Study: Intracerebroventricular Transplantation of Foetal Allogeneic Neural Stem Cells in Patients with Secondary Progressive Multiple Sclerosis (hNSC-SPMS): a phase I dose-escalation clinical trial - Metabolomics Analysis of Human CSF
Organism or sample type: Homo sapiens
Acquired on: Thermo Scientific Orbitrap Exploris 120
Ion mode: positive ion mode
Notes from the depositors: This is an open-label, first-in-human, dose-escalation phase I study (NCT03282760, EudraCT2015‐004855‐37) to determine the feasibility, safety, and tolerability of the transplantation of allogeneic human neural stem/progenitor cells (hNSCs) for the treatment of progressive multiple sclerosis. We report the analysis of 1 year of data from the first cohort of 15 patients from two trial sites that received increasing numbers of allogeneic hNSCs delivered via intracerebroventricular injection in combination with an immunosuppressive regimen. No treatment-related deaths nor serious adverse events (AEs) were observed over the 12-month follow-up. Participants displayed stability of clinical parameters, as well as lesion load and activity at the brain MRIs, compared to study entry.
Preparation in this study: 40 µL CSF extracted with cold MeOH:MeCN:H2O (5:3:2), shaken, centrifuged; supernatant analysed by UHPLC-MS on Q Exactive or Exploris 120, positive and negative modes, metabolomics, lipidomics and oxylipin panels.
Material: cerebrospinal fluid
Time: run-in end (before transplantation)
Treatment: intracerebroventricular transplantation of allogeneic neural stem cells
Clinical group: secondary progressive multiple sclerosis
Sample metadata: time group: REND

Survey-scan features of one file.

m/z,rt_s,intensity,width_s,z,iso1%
281.0514,84,4.5e4,24,-,-
174.4553,84,4.4e4,11,-,-
100.0141,84,1.6e5,58,-,-
115.0391,84,1.0e5,59,-,-
120.0237,84,6.6e4,44,-,-
167.0128,84,5.1e4,32,-,-
241.8839,84,4.5e4,38,-,-
167.9634,84,1.3e5,52,-,-
98.0162,84,9.3e4,5,-,-
119.0294,84,9.1e4,1,-,-
178.9749,84,6.2e4,48,-,-
78.9990,84,5.2e4,16,-,-
160.9644,85,1.2e5,60,-,-
149.0449,85,1.1e5,56,-,-
156.9660,85,8.9e4,41,-,-
311.2217,85,5.5e4,15,-,-
283.2268,85,4.4e4,49,-,-
90.5070,85,3.4e5,2,-,-
171.9930,85,2.4e5,45,-,-
172.0185,85,6.9e4,45,-,-
556.1731,85,6.1e4,57,-,-
169.0971,85,4.5e4,31,-,-
415.0369,85,4.4e4,5,-,-
120.0809,86,3.3e5,13,-,-
78.5002,86,4.8e4,4,-,-
158.0029,86,4.3e5,48,-,-
162.9981,86,6.0e4,23,-,-
84.0809,86,1.2e5,14,-,-
98.0162,86,8.4e4,11,-,-
86.5057,86,5.6e4,7,-,-
90.5070,86,2.9e5,2,-,-
87.0806,86,2.1e5,49,-,-
130.0080,86,8.7e4,43,-,-
331.9153,86,6.5e4,25,-,-
87.5057,87,5.2e4,4,-,-
281.2475,87,1.7e5,66,-,-
131.9037,87,6.8e4,31,-,-
371.3157,87,4.7e4,29,-,-
103.5092,87,4.6e4,4,-,-
125.5356,87,4.8e4,19,-,-
112.5195,87,4.7e4,3,-,-
176.0134,87,8.6e4,43,-,-
87.0918,87,5.5e4,40,-,-
135.0805,88,5.6e4,38,-,-
121.0649,88,3.7e5,59,-,-
148.9770,88,1.9e5,43,-,-
157.9738,88,1.1e5,36,-,-
257.2475,88,8.5e4,51,-,-
344.2149,88,8.0e4,48,-,-
119.0857,88,4.9e5,61,-,-
299.0618,88,1.0e5,58,-,-
154.9669,88,7.7e4,52,-,-
87.5057,88,6.5e4,6,-,-
171.1016,88,5.7e4,11,-,-
70.0125,89,1.4e5,43,-,-
199.1805,89,6.7e4,43,-,-
211.9406,89,6.5e4,47,-,-
113.0295,89,6.0e4,7,-,-
130.9665,89,1.8e5,45,-,-
115.0173,89,4.6e4,6,-,-
247.9433,89,4.6e4,27,-,-
78.5000,89,4.4e4,5,-,-
167.0554,90,1.7e5,56,-,-
197.0008,90,6.4e4,59,-,-
373.1047,90,4.6e4,47,-,-
112.5279,91,6.2e5,65,-,-
284.2665,91,8.9e4,54,-,-
259.8943,91,5.6e4,40,-,-
100.1123,91,4.5e4,6,-,-
296.0380,91,5.5e4,23,-,-
151.9497,91,2.1e5,57,-,-
193.9300,91,1.2e5,48,-,-
119.0295,91,9.1e4,4,-,-
167.9985,92,7.2e4,45,-,-
77.0011,92,6.8e4,8,-,-
148.9533,92,5.1e4,38,-,-
90.5071,92,3.5e5,6,-,-
169.9603,93,9.0e4,44,-,-
185.9633,93,4.7e4,18,-,-
171.1015,93,4.8e4,4,-,-
113.0295,93,5.7e4,8,-,-
100.0759,94,3.5e5,55,-,-
157.0859,94,8.2e4,52,-,-
119.0294,94,8.9e4,1,-,-
107.0199,94,1.7e5,24,-,-
213.0758,94,7.3e4,65,-,-
140.9618,94,7.1e4,56,-,-
143.9590,94,6.1e4,23,-,-
71.0290,94,5.4e4,11,-,-
101.0963,95,1.5e5,51,-,-
153.9485,95,1.4e5,61,-,-
155.9743,95,1.4e5,56,-,-
68.9935,96,5.6e5,42,-,-
171.1015,96,5.3e4,5,-,-
87.5057,96,5.0e4,3,-,-
145.0496,96,6.8e5,67,-,-
115.9642,96,1.5e5,16,-,-
142.9619,96,1.4e5,56,-,-
160.9725,96,6.3e4,29,-,-
119.5174,97,5.4e4,36,-,-
